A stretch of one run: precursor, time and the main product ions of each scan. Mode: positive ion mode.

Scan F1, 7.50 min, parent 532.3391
91.053 8
133.053 8
277.212 7
389.251 9
461.264 7
496.328 72
496.827 34
497.331 18
497.835 7
532.340 100

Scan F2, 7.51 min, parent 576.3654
103.037 3
213.105 3
297.244 2
301.141 5
313.190 3
433.245 4
547.352 8
547.863 5
548.863 3
576.364 100

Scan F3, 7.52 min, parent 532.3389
277.033 7
301.883 8
328.114 8
333.952 9
337.693 8
424.043 8
430.033 8
496.327 64
496.827 53
532.338 100

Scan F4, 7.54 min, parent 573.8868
103.046 68
112.093 65
115.076 83
186.122 65
332.218 71
375.194 100
433.227 94
513.655 72
525.277 70
547.353 92

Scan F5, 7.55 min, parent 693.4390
131.075 7
143.020 7
368.191 7
657.427 26
657.733 7
657.933 18
658.424 8
676.923 8
691.912 8
693.437 100

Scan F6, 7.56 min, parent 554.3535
139.117 7
273.167 8
331.172 8
331.899 6
389.211 7
488.819 9
518.343 8
525.354 8
552.353 7
554.354 100

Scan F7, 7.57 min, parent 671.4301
104.080 8
131.070 10
164.098 7
174.093 10
550.263 8
635.414 49
635.920 30
636.413 10
636.916 9
671.427 100

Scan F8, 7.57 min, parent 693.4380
66.902 9
131.071 27
145.842 10
350.247 8
415.989 8
617.115 8
657.430 18
657.939 21
658.432 8
693.436 100

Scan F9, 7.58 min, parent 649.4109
131.075 9
201.102 8
604.004 8
613.398 41
613.904 22
614.406 9
614.904 10
647.414 10
647.457 7
649.412 100

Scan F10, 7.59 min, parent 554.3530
79.069 5
133.088 6
164.916 7
175.136 6
302.881 6
516.340 6
525.349 21
525.853 11
546.368 6
554.352 100

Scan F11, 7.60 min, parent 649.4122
95.093 6
131.072 10
345.195 6
405.202 6
429.279 6
613.403 40
613.906 21
614.410 13
647.439 7
649.410 100

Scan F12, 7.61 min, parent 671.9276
131.070 18
320.180 13
563.704 15
635.417 36
635.916 39
636.415 30
636.919 18
668.401 29
669.411 15
671.928 100

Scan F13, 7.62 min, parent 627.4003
117.090 18
142.090 10
240.925 9
295.255 9
373.375 9
591.388 41
591.885 20
624.379 18
625.387 20
627.399 100

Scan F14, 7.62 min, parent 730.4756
108.082 3
117.094 3
133.037 3
157.122 4
388.890 4
410.844 3
625.384 3
664.937 6
727.949 4
730.472 100

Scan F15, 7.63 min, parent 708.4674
89.059 4
102.067 4
116.083 4
133.092 4
144.075 5
157.098 4
175.132 5
202.099 4
669.425 4
708.463 100

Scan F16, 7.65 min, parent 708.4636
108.086 3
115.077 3
133.087 6
313.201 3
395.267 5
571.438 3
660.382 4
705.451 4
706.468 4
708.463 100

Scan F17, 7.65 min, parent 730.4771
161.096 4
215.147 4
319.224 4
400.358 4
447.295 5
614.381 4
641.951 4
682.059 5
727.974 4
730.474 100

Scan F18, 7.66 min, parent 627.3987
101.100 7
117.092 14
295.225 6
301.140 9
591.391 20
591.882 15
592.394 8
598.892 12
625.422 7
627.400 100

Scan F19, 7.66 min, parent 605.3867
141.049 9
176.153 10
177.117 8
330.709 9
335.253 16
539.270 8
569.375 26
569.872 20
570.386 12
605.386 100

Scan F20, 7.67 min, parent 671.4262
87.044 3
117.089 4
214.146 4
389.252 4
391.194 3
638.478 3
642.432 5
642.933 10
643.422 4
671.426 100

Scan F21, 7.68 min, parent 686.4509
115.081 4
119.101 4
175.134 5
176.153 4
313.271 4
341.229 4
679.959 4
683.424 4
684.465 4
686.450 100

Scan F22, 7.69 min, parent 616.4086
117.091 74
331.222 69
343.219 70
361.192 66
401.215 66
419.221 100
593.348 63
594.360 64
613.864 64
614.380 62

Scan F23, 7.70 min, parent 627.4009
87.046 2
101.100 2
313.195 3
361.189 3
419.228 2
531.356 2
591.391 5
598.396 7
624.388 2
627.403 100

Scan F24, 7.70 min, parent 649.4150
108.087 4
175.133 3
233.180 3
289.130 3
332.233 2
347.165 4
620.418 5
636.656 2
647.336 2
649.414 100

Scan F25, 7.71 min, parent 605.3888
108.083 4
117.094 4
118.094 4
231.164 2
301.142 3
433.243 4
545.373 2
576.380 4
576.903 3
605.388 100

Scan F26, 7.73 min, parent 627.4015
117.092 3
175.134 2
263.244 2
303.140 2
361.216 2
535.327 3
598.400 5
598.904 4
599.897 2
627.399 100

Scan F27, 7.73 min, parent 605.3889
175.133 4
277.210 3
313.186 2
331.229 3
545.865 2
569.375 3
576.382 3
576.880 6
577.373 2
605.387 100

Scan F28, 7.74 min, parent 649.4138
216.099 4
301.149 4
329.153 5
351.857 4
360.852 5
383.161 4
428.358 4
613.408 4
620.411 5
649.412 100

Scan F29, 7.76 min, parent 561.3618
79.067 12
103.078 10
251.177 10
323.186 11
525.349 88
525.851 51
526.361 16
526.844 12
558.007 13
561.363 100

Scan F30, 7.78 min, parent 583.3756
115.075 6
131.069 6
139.082 5
304.192 7
305.245 7
554.373 14
554.871 6
579.373 8
581.153 6
583.374 100

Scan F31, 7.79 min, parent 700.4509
131.072 13
143.118 10
304.258 11
397.274 9
552.797 9
635.417 10
664.431 30
664.940 28
665.503 8
700.444 100

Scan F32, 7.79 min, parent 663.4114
103.045 10
131.070 11
151.086 11
259.137 12
303.143 10
372.239 9
627.400 46
627.896 20
660.419 15
663.413 100

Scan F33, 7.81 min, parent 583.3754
173.095 4
175.128 3
301.141 3
331.176 4
366.751 4
447.333 3
448.372 3
554.370 7
554.870 7
583.374 100

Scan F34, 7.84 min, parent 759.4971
99.082 7
156.102 4
203.061 5
204.156 4
275.217 4
298.111 4
342.191 4
755.981 4
756.983 4
759.497 100

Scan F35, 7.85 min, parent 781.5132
166.093 7
186.121 7
313.197 11
327.294 7
459.354 6
550.169 6
597.320 6
709.362 8
744.971 6
781.508 100

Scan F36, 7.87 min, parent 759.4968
84.079 4
136.065 4
145.082 5
231.082 8
301.142 6
327.226 5
432.759 4
697.402 4
757.470 8
759.494 100

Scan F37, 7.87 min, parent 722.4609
108.084 7
117.093 6
175.134 4
313.198 5
371.237 4
373.233 5
377.172 5
693.461 6
693.975 5
722.461 100

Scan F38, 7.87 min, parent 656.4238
175.135 5
303.143 6
327.227 5
378.333 5
620.420 9
620.910 6
621.412 6
627.424 5
627.924 9
656.420 100

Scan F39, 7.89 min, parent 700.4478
117.092 2
175.135 3
327.224 4
328.232 2
373.231 6
374.240 3
389.245 2
537.323 2
694.771 2
700.448 100

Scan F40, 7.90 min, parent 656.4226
79.063 3
117.093 4
129.100 3
157.119 3
175.135 3
371.242 3
621.412 4
627.418 4
627.924 4
656.420 100

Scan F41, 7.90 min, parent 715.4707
115.076 5
175.131 4
283.179 4
597.368 3
633.479 3
678.417 4
707.647 4
711.934 5
712.431 7
715.469 100

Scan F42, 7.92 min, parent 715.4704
97.065 3
108.084 4
117.090 3
175.135 6
364.710 3
373.230 4
379.233 4
504.859 4
678.933 5
715.468 100

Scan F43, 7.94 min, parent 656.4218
103.038 2
115.076 2
117.093 3
175.133 3
353.266 2
361.182 3
627.414 5
627.917 4
628.418 2
656.422 100

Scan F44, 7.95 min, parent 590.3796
169.098 7
265.911 7
435.111 8
531.547 7
554.370 51
554.472 11
554.875 51
555.374 17
555.879 10
590.380 100

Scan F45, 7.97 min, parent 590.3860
87.054 9
324.866 9
411.371 11
505.315 10
525.362 10
532.687 12
554.375 79
554.874 42
555.370 17
590.386 100

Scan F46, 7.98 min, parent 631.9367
103.039 88
103.057 70
117.091 87
301.143 100
313.206 69
317.157 99
549.330 70
605.414 86
605.920 88
628.927 91

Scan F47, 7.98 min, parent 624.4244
255.160 16
267.943 14
313.201 13
375.202 18
455.988 16
491.283 17
540.007 15
590.885 12
607.378 16
622.034 100

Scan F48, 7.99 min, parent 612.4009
117.095 6
233.186 6
305.246 8
336.331 6
419.263 7
574.906 6
583.388 7
583.901 10
584.395 6
612.400 100

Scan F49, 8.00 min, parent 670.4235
115.077 16
117.063 18
164.930 14
279.008 15
634.408 50
634.920 62
635.410 24
667.404 34
667.916 15
670.424 100

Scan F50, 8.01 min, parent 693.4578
132.077 14
159.090 14
222.904 15
339.222 23
508.169 15
580.737 15
656.427 49
656.923 26
691.461 16
693.459 100

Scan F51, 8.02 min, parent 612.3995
108.085 3
117.055 4
117.088 2
331.175 3
505.307 3
574.411 3
575.398 3
583.390 8
583.894 10
612.398 100

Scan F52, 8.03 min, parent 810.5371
115.078 8
175.132 7
186.121 7
256.063 7
564.373 8
777.943 7
785.463 8
807.011 7
807.534 12
810.536 100

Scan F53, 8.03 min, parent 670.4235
139.092 15
605.410 26
606.405 13
634.413 34
634.915 45
635.418 19
635.902 19
667.413 20
668.417 27
670.423 100

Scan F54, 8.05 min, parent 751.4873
86.100 4
129.102 5
147.116 5
157.128 5
187.146 5
231.077 6
286.139 8
474.172 5
722.974 6
751.485 100

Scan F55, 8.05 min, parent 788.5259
115.101 4
117.094 13
133.089 4
175.136 3
215.145 4
684.424 4
718.471 4
755.446 4
755.496 4
788.523 100

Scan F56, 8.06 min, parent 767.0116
117.090 4
175.134 9
204.154 4
235.129 4
399.856 4
433.051 4
610.848 7
621.413 5
764.335 4
767.008 100

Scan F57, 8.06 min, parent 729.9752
108.085 5
115.077 5
117.096 7
363.203 5
421.243 5
459.830 4
504.326 4
700.467 4
700.964 8
729.975 100

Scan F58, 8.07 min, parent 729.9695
103.043 3
117.088 6
175.136 4
391.192 4
449.233 3
507.269 3
621.418 3
700.463 3
700.962 3
729.969 100

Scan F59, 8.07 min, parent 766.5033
117.089 5
134.092 3
175.136 4
447.285 4
505.346 5
727.011 3
756.479 4
762.971 4
763.480 4
766.503 100

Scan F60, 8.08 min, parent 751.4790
117.091 4
129.104 9
143.083 5
227.065 6
231.083 5
325.208 6
389.254 5
456.157 6
722.474 5
751.480 100

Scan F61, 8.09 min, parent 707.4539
99.085 2
108.087 5
117.057 2
117.091 3
175.130 2
328.227 3
678.447 3
678.956 4
704.441 3
707.454 100

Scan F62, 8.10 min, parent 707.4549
87.046 2
99.084 3
117.091 2
175.132 2
313.198 2
447.287 2
678.445 5
679.452 5
695.403 2
707.454 100

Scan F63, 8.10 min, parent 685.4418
79.063 4
157.120 4
175.131 3
278.908 3
361.193 3
649.437 3
651.381 2
656.440 5
656.939 6
685.441 100

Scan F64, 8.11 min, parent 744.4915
108.084 3
175.130 4
177.112 4
311.131 3
437.195 3
448.877 3
707.956 3
740.953 6
741.463 3
744.490 100

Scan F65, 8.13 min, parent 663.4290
74.969 2
79.071 2
97.063 2
108.086 2
175.129 4
233.174 2
433.241 2
634.426 4
634.925 4
663.427 100

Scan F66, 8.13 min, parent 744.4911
108.084 3
131.066 4
157.107 3
207.134 3
707.458 5
708.441 3
709.440 3
740.432 3
741.983 3
744.490 100

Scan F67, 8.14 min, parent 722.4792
115.072 4
117.092 5
151.085 3
175.134 3
313.206 7
505.331 4
685.443 7
718.934 9
719.455 4
722.477 100

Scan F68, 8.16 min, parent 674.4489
103.040 100
205.108 66
401.220 64
419.219 61
477.265 78
535.302 75
593.352 95
651.385 64
670.925 62
671.429 59

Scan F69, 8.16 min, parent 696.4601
208.143 44
223.118 47
347.173 43
391.236 50
433.242 57
445.271 80
663.426 100
692.935 44
693.421 53
694.439 50

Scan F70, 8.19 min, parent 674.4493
152.062 78
177.112 96
233.176 72
240.929 78
331.213 74
347.202 73
389.245 77
477.263 100
651.392 71
671.929 78

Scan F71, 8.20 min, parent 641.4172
108.085 4
175.132 6
337.262 4
542.739 3
581.714 7
605.407 6
612.407 8
612.923 7
613.414 4
641.416 100

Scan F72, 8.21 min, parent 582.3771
99.085 34
117.090 35
328.991 27
343.244 29
389.247 53
522.671 27
542.086 27
579.346 34
580.366 29
582.374 100

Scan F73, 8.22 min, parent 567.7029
90.976 82
175.133 61
177.115 100
255.157 85
301.137 63
322.864 79
331.208 69
373.228 69
389.247 97
558.149 63

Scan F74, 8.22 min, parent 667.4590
131.071 19
175.131 34
347.207 17
447.293 18
463.279 27
626.380 16
634.412 28
663.929 100
664.433 57
664.947 20

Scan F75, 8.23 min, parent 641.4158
100.023 3
117.095 3
175.136 3
331.173 3
447.261 4
463.291 3
612.413 10
612.914 7
613.403 5
641.416 100

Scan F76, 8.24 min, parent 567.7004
49.068 14
87.045 16
133.083 24
219.061 13
226.952 22
331.207 17
344.199 14
501.074 13
552.686 13
567.697 100

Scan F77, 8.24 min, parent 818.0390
99.045 5
100.087 5
117.091 4
157.099 4
799.492 4
813.994 5
815.501 5
816.010 7
816.527 6
818.041 100

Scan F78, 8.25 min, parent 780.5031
116.083 4
117.091 9
180.086 4
221.134 5
349.181 4
435.223 4
609.339 5
752.461 5
752.510 4
780.501 100

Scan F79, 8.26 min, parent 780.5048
117.090 4
175.137 4
186.124 5
233.173 7
371.237 3
435.211 4
551.299 3
751.516 4
752.006 4
780.504 100

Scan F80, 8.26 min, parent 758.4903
89.058 3
101.102 3
108.087 5
175.136 4
563.370 5
661.446 3
729.963 4
755.446 3
756.461 4
758.488 100

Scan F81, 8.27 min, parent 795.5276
99.083 3
117.090 3
131.068 4
349.184 4
752.004 3
758.993 5
792.497 4
793.011 7
793.522 4
795.527 100

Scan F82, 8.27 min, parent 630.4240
99.082 74
117.056 73
117.091 100
189.133 53
331.203 58
389.246 71
390.225 52
506.311 53
563.345 58
621.384 70

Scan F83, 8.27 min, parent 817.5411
108.084 6
158.135 6
175.136 5
177.147 5
215.148 5
509.296 6
707.780 5
780.511 5
814.009 8
817.540 100

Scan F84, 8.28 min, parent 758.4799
117.091 2
233.172 3
333.147 2
389.248 2
505.335 3
625.350 2
682.554 2
729.491 5
755.441 2
758.478 100

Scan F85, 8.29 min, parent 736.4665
103.038 2
108.087 3
117.087 2
137.104 3
186.124 3
313.195 2
699.458 2
707.457 3
707.969 6
736.464 100

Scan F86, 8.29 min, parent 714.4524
99.079 3
115.076 3
117.089 2
175.131 2
233.173 3
361.180 2
673.443 2
685.953 2
710.426 2
714.451 100

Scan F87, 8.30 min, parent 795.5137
117.090 6
133.081 6
157.117 5
177.111 7
215.141 7
652.387 5
758.476 4
758.969 7
791.978 5
795.516 100

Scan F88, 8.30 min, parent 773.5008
108.085 4
117.091 4
157.124 3
331.206 4
447.286 4
537.321 3
538.315 3
736.475 3
770.468 5
773.501 100

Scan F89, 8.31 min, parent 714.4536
87.044 2
103.039 1
117.088 2
175.132 1
233.168 2
419.217 2
478.262 1
685.446 3
685.948 1
714.452 100

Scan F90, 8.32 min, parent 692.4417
99.082 2
117.091 2
175.133 2
226.945 2
233.168 2
240.912 2
447.284 2
663.437 5
663.935 3
692.440 100

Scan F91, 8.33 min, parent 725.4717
117.094 100
405.203 51
521.283 52
579.327 56
580.330 67
637.376 76
638.368 68
692.455 56
695.403 60
723.441 88

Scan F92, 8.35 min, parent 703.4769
87.044 50
99.080 41
103.038 50
172.089 45
361.183 55
419.228 100
477.269 68
535.309 46
593.358 90
651.393 59

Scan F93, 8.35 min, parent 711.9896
87.047 33
117.095 33
303.149 40
361.188 64
685.470 34
707.990 32
708.483 100
708.992 56
709.123 43
709.474 86

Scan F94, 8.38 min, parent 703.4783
103.041 55
117.094 100
147.066 96
373.230 99
377.176 45
389.256 44
419.233 95
477.275 57
670.452 44
700.476 56

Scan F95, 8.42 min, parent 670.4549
117.095 3
233.181 2
313.205 2
331.184 3
390.234 3
641.452 7
641.953 4
642.458 2
668.424 5
670.454 100

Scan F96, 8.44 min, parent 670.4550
117.093 3
315.190 2
332.199 2
449.316 2
513.842 2
641.448 7
641.957 6
667.421 3
668.442 2
670.457 100

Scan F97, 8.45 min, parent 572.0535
117.095 24
132.995 12
184.893 11
313.214 11
317.931 11
447.306 15
540.002 12
569.554 22
570.540 15
572.051 100

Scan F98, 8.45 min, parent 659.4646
117.058 58
175.099 64
219.144 42
255.167 45
313.201 45
389.225 100
447.267 95
505.356 51
506.316 67
621.397 42

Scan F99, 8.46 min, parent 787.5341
108.087 4
115.078 6
131.074 3
157.128 3
333.160 2
389.263 2
758.530 2
759.528 3
784.823 2
787.534 100

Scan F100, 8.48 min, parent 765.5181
117.095 5
233.180 3
390.260 2
430.524 2
437.207 2
447.305 2
505.355 3
521.344 2
737.017 4
765.517 100

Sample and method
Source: Mus musculus
MS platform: maXis
Sample: method: C18 reverse phase, positive ESI LC-MS/MS; treatment: pHMO in drinking water; material: feces; time: day of treatment: d3; treatment stage: Treatment
Repository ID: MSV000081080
